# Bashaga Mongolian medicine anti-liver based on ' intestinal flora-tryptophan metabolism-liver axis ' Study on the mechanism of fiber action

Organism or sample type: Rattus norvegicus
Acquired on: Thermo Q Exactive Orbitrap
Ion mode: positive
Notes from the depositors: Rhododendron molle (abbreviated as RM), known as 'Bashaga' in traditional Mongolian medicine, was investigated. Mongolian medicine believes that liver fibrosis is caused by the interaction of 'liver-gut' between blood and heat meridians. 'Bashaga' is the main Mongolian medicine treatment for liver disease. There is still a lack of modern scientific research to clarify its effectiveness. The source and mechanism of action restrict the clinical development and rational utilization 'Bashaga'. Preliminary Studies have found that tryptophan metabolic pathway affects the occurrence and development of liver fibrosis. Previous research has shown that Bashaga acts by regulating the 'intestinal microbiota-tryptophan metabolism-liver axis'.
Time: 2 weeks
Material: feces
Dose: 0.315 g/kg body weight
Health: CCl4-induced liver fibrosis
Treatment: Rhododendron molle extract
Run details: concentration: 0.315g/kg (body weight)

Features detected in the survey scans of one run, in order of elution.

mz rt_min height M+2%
165.991 10.50 4.9e5 -
604.370 10.50 4.3e5 -
681.457 10.50 3.5e5 -
282.910 10.50 3.2e5 -
826.543 10.53 2.6e6 -
433.341 10.53 1.0e6 -
109.522 10.53 8.6e5 -
201.235 10.53 6.0e5 -
200.252 10.53 3.3e5 -
117.960 10.53 3.0e5 -
760.504 10.57 2.6e6 -
451.318 10.57 2.5e6 -
784.994 10.57 2.5e6 -
738.491 10.57 2.1e6 -
203.143 10.57 1.7e6 -
465.334 10.57 1.5e6 -
336.289 10.57 1.5e6 -
443.352 10.57 1.5e6 -
100.510 10.57 1.2e6 -
294.279 10.57 1.1e6 -
329.248 10.57 8.4e5 -
639.516 10.57 5.4e5 -
693.492 10.57 4.9e5 -
339.199 10.57 4.3e5 -
461.362 10.57 4.0e5 -
147.117 10.57 2.9e5 -
100.014 10.57 2.8e5 -
113.519 10.57 2.7e5 -
807.008 10.60 2.3e6 -
762.981 10.60 2.0e6 -
177.164 10.60 2.0e6 -
163.991 10.60 1.9e6 -
498.426 10.60 1.8e6 -
429.336 10.60 1.7e6 -
716.478 10.60 1.6e6 -
440.289 10.60 1.6e6 -
138.995 10.60 1.4e6 -
470.335 10.60 1.3e6 -
471.344 10.60 1.2e6 -
179.985 10.60 1.2e6 -
152.995 10.60 1.1e6 -
223.988 10.60 1.1e6 -
696.943 10.60 9.3e5 -
431.352 10.60 9.2e5 -
196.017 10.60 9.1e5 -
417.299 10.60 9.1e5 -
128.951 10.60 9.0e5 -
765.460 10.60 8.6e5 -
245.190 10.60 7.9e5 -
455.313 10.60 6.7e5 -
344.316 10.60 6.1e5 -
153.011 10.60 5.7e5 -
111.985 10.60 5.5e5 -
172.956 10.60 4.6e5 -
221.012 10.60 3.8e5 -
788.476 10.60 3.2e5 -
155.991 10.60 3.2e5 -
729.977 10.60 2.8e5 -
167.986 10.60 2.3e5 -
737.501 10.60 2.1e5 -
370.355 10.64 1.8e6 -
540.535 10.64 1.8e6 -
740.968 10.64 1.8e6 -
358.276 10.64 1.8e6 -
303.232 10.64 1.7e6 -
390.300 10.64 1.6e6 -
718.956 10.64 1.5e6 -
140.991 10.64 1.2e6 -
694.464 10.64 1.1e6 -
672.452 10.64 9.7e5 -
787.974 10.64 8.5e5 -
743.446 10.64 8.5e5 -
596.400 10.64 7.6e5 -
721.433 10.64 5.4e5 -
133.530 10.64 5.1e5 -
675.431 10.64 5.0e5 -
786.500 10.64 3.4e5 -
598.878 10.64 3.4e5 -
182.022 10.64 3.1e5 -
185.008 10.64 3.1e5 -
111.017 10.64 2.7e5 -
485.249 10.64 2.6e5 -
558.384 10.64 2.5e5 -
469.329 10.67 2.1e6 -
309.242 10.67 1.8e6 -
397.346 10.67 1.6e6 -
574.387 10.67 8.8e5 -
378.334 10.67 8.5e5 -
140.996 10.67 7.6e5 -
354.300 10.67 7.0e5 -
576.865 10.67 5.0e5 -
699.420 10.67 5.0e5 -
756.546 10.67 4.6e5 -
379.336 10.67 4.4e5 -
130.966 10.67 3.6e5 -
143.959 10.67 3.5e5 -
188.979 10.67 3.0e5 -
201.233 10.67 3.0e5 -
338.341 10.71 2.5e6 -
552.374 10.71 1.1e6 -
463.281 10.71 9.5e5 -
191.107 10.71 9.0e5 -
497.323 10.71 7.7e5 -
457.330 10.71 6.7e5 -
554.852 10.71 6.3e5 -
142.984 10.71 6.2e5 -
425.305 10.71 5.7e5 -
199.181 10.71 3.4e5 -
364.233 10.71 3.2e5 -
313.273 10.75 2.0e6 -
573.334 10.75 2.0e6 -
186.981 10.75 1.8e6 -
530.361 10.75 1.2e6 -
510.826 10.75 9.7e5 -
226.012 10.75 7.7e5 -
423.325 10.75 7.0e5 -
532.839 10.75 6.3e5 -
674.930 10.75 5.9e5 -
672.954 10.75 5.8e5 -
142.991 10.75 3.6e5 -
585.415 10.78 2.5e6 -
405.351 10.78 2.2e6 -
112.520 10.78 1.1e6 -
589.410 10.78 1.0e6 -
127.039 10.78 8.5e5 -
469.293 10.78 8.4e5 -
611.425 10.78 8.1e5 -
526.519 10.78 8.0e5 -
508.348 10.78 7.4e5 -
476.290 10.78 7.2e5 -
365.320 10.78 6.6e5 -
650.438 10.78 4.3e5 -
475.285 10.78 4.2e5 -
337.274 10.78 3.8e5 -
367.336 10.78 2.8e5 -
631.359 10.78 2.4e5 -
391.320 10.82 2.3e6 -
311.258 10.82 2.1e6 -
567.899 10.82 7.9e5 -
954.635 10.82 6.7e5 -
309.278 10.82 6.6e5 -
591.888 10.82 6.2e5 -
959.590 10.82 3.6e5 -
652.917 10.82 3.5e5 -
554.390 10.82 3.0e5 -
374.225 10.82 2.8e5 -
109.023 10.85 1.7e6 -
394.331 10.85 1.4e6 -
411.326 10.85 1.4e6 -
122.097 10.85 1.1e6 -
547.862 10.85 9.2e5 -
910.609 10.85 8.5e5 -
357.278 10.85 8.0e5 -
433.330 10.85 7.5e5 -
569.875 10.85 7.3e5 -
915.564 10.85 4.9e5 -
130.533 10.85 4.0e5 -
357.319 10.85 3.1e5 -
638.534 10.85 3.0e5 -
649.448 10.85 2.8e5 -
183.989 10.85 2.5e5 -
556.405 10.85 2.3e5 -
545.384 10.89 2.1e6 -
388.288 10.89 1.6e6 -
495.344 10.89 1.5e6 -
381.204 10.89 1.3e6 -
481.292 10.89 1.0e6 -
822.556 10.89 9.6e5 -
866.582 10.89 8.9e5 -
871.538 10.89 7.7e5 -
201.235 10.89 5.7e5 -
473.363 10.89 5.2e5 -
180.990 10.89 3.2e5 -
617.437 10.89 2.7e5 -
519.365 10.89 2.5e5 -
523.371 10.93 2.6e6 -
439.319 10.93 1.5e6 -
525.849 10.93 1.3e6 -
503.836 10.93 1.2e6 -
778.530 10.93 9.1e5 -
783.486 10.93 7.9e5 -
984.682 10.93 7.1e5 -
398.241 10.93 6.7e5 -
473.345 10.93 6.7e5 -
827.511 10.93 6.1e5 -
482.325 10.93 5.7e5 -
479.847 10.93 4.5e5 -
441.261 10.93 4.1e5 -
437.304 10.93 3.1e5 -
506.314 10.93 2.7e5 -
707.397 10.96 2.0e6 -
513.337 10.96 1.7e6 -
613.443 10.96 1.6e6 -
471.345 10.96 1.5e6 -
734.504 10.96 1.3e6 -
690.478 10.96 1.3e6 -
463.318 10.96 1.2e6 -
940.655 10.96 1.0e6 -
661.464 10.96 8.1e5 -
739.459 10.96 7.6e5 -
631.453 10.96 7.0e5 -
659.449 10.96 6.7e5 -
371.240 10.96 6.7e5 -
587.426 10.96 6.2e5 -
695.433 10.96 5.9e5 -
507.231 10.96 5.6e5 -
281.247 10.96 5.1e5 -
801.546 10.96 5.0e5 -
559.398 10.96 4.9e5 -
391.282 10.96 4.7e5 -
661.406 10.96 4.4e5 -
571.398 10.96 4.2e5 -
558.400 10.96 3.6e5 -
463.243 10.96 3.4e5 -
467.349 10.96 3.4e5 -
492.845 10.96 3.2e5 -
140.985 10.96 2.7e5 -
473.308 10.96 2.6e5 -
673.464 10.96 2.4e5 -
293.211 10.96 2.2e5 -
193.159 11.00 2.5e6 -
177.164 11.00 2.5e6 -
231.211 11.00 2.1e6 -
175.148 11.00 2.0e6 -
357.300 11.00 1.8e6 -
339.289 11.00 1.7e6 -
205.195 11.00 1.7e6 -
229.195 11.00 1.6e6 -
245.226 11.00 1.5e6 -
163.148 11.00 1.4e6 -
339.162 11.00 1.4e6 -
201.164 11.00 1.4e6 -
215.179 11.00 1.3e6 -
646.451 11.00 1.1e6 -
633.470 11.00 1.1e6 -
602.426 11.00 9.9e5 -
263.237 11.00 9.4e5 -
191.179 11.00 9.4e5 -
257.226 11.00 9.3e5 -
233.190 11.00 8.8e5 -
141.959 11.00 8.7e5 -
515.353 11.00 8.7e5 -
616.462 11.00 8.7e5 -
133.101 11.00 8.5e5 -
485.324 11.00 8.1e5 -
147.117 11.00 8.1e5 -
161.132 11.00 8.0e5 -
901.585 11.00 6.8e5 -
665.496 11.00 6.7e5 -
607.380 11.00 6.5e5 -
119.086 11.00 6.5e5 -
271.242 11.00 6.4e5 -
651.406 11.00 6.3e5 -
625.480 11.00 5.8e5 -
573.413 11.00 5.5e5 -
629.438 11.00 5.5e5 -
187.148 11.00 5.0e5 -
109.102 11.00 4.9e5 -
945.611 11.00 4.7e5 -
406.329 11.00 4.5e5 -
228.232 11.00 4.5e5 -
460.310 11.00 3.8e5 -
427.303 11.00 3.6e5 -
543.366 11.00 3.2e5 -
565.273 11.00 3.0e5 -
447.383 11.00 2.7e5 -
111.067 11.00 2.4e5 -
852.603 11.03 1.8e6 -
896.629 11.03 1.6e6 -
543.398 11.03 9.8e5 -
643.454 11.03 8.6e5 -
565.410 11.03 7.6e5 -
857.558 11.03 6.7e5 -
826.586 11.03 5.8e5 -
482.292 11.03 5.8e5 -
123.117 11.03 5.5e5 -
663.423 11.03 5.3e5 -
573.451 11.03 4.7e5 -
230.140 11.03 4.5e5 -
514.322 11.03 4.4e5 -
415.321 11.03 3.9e5 -
280.235 11.03 2.9e5 -
657.433 11.03 2.5e5 -
479.347 11.07 1.4e6 -
475.378 11.07 1.3e6 -
269.284 11.07 9.7e5 -
782.561 11.07 5.9e5 -
423.326 11.07 5.8e5 -
419.352 11.07 5.0e5 -
403.245 11.07 2.6e5 -
356.316 11.10 2.4e6 -
521.384 11.10 1.6e6 -
469.342 11.10 8.2e5 -
738.535 11.10 5.2e5 -
808.577 11.14 2.0e6 -
383.313 11.14 1.7e6 -
319.263 11.14 1.0e6 -
481.823 11.14 1.0e6 -
499.873 11.14 9.2e5 -
369.261 11.14 9.2e5 -
112.520 11.14 6.7e5 -
364.305 11.14 6.7e5 -
465.334 11.14 4.4e5 -
182.022 11.14 2.7e5 -
243.084 11.14 2.4e5 -
374.225 11.14 2.3e5 -
543.291 11.14 2.0e5 -
764.550 11.18 2.4e6 -
479.835 11.18 2.3e6 -
445.368 11.18 9.9e5 -
363.289 11.18 8.7e5 -
769.506 11.18 8.2e5 -
936.682 11.18 7.6e5 -
725.480 11.18 7.0e5 -
401.341 11.18 7.0e5 -
813.533 11.18 6.7e5 -
386.363 11.18 5.2e5 -
694.508 11.18 4.9e5 -
576.470 11.18 4.5e5 -
354.300 11.18 3.5e5 -
111.985 11.18 3.2e5 -
517.371 11.18 3.0e5 -
186.222 11.18 2.7e5 -
355.245 11.18 2.3e5 -
203.971 11.18 2.0e5 -
461.362 11.21 2.1e6 -
720.525 11.21 2.0e6 -
443.352 11.21 2.0e6 -
892.655 11.21 1.6e6 -
200.228 11.21 1.5e6 -
457.823 11.21 1.4e6 -
676.500 11.21 1.4e6 -
455.346 11.21 1.4e6 -
199.169 11.21 8.2e5 -
163.148 11.21 8.2e5 -
681.453 11.21 6.9e5 -
195.175 11.21 6.8e5 -
446.832 11.21 4.4e5 -
200.253 11.21 3.8e5 -
125.090 11.21 2.6e5 -
356.334 11.21 2.0e5 -
469.365 11.25 1.4e6 -
527.355 11.25 1.1e6 -
213.185 11.25 1.1e6 -
135.117 11.25 1.1e6 -
149.132 11.25 1.0e6 -
227.200 11.25 9.7e5 -
628.426 11.25 9.3e5 -
632.473 11.25 9.3e5 -
675.480 11.25 8.7e5 -
167.143 11.25 8.0e5 -
191.179 11.25 8.0e5 -
130.154 11.25 7.5e5 -
483.345 11.25 6.8e5 -
414.303 11.25 6.7e5 -
435.308 11.25 3.8e5 -
461.325 11.25 3.4e5 -
637.428 11.25 2.9e5 -
126.066 11.25 2.9e5 -
228.007 11.25 2.8e5 -
693.474 11.25 2.5e5 -
421.310 11.28 1.1e6 -
425.378 11.28 9.1e5 -
435.810 11.28 8.2e5 -
588.447 11.28 7.7e5 -
584.400 11.32 2.2e6 -
398.305 11.32 1.9e6 -
606.412 11.32 1.1e6 -
415.357 11.32 9.9e5 -
587.380 11.32 7.1e5 -
130.154 11.32 6.7e5 -
443.388 11.32 6.1e5 -
395.367 11.32 4.7e5 -
544.421 11.32 4.1e5 -
584.422 11.32 3.5e5 -
533.420 11.32 2.5e5 -
564.535 11.32 2.3e5 -
130.167 11.32 2.1e5 -
564.865 11.35 2.4e6 -
431.352 11.35 1.7e6 -
453.334 11.35 1.4e6 -
399.325 11.35 1.3e6 -
367.336 11.35 6.8e5 -
549.376 11.35 3.3e5 -
304.300 11.35 2.3e5 -
248.149 11.35 2.1e5 -
670.364 11.35 2.0e5 -
413.341 11.39 2.4e6 -
542.852 11.39 1.9e6 -
364.321 11.39 1.3e6 -
545.329 11.39 9.1e5 -
721.503 11.39 8.8e5 -
685.962 11.39 4.4e5 -
688.442 11.39 2.4e5 -
518.361 11.42 2.4e6 -
520.839 11.42 2.3e6 -
253.252 11.42 1.9e6 -
263.237 11.42 1.5e6 -
665.925 11.42 9.4e5 -
330.300 11.42 8.3e5 -
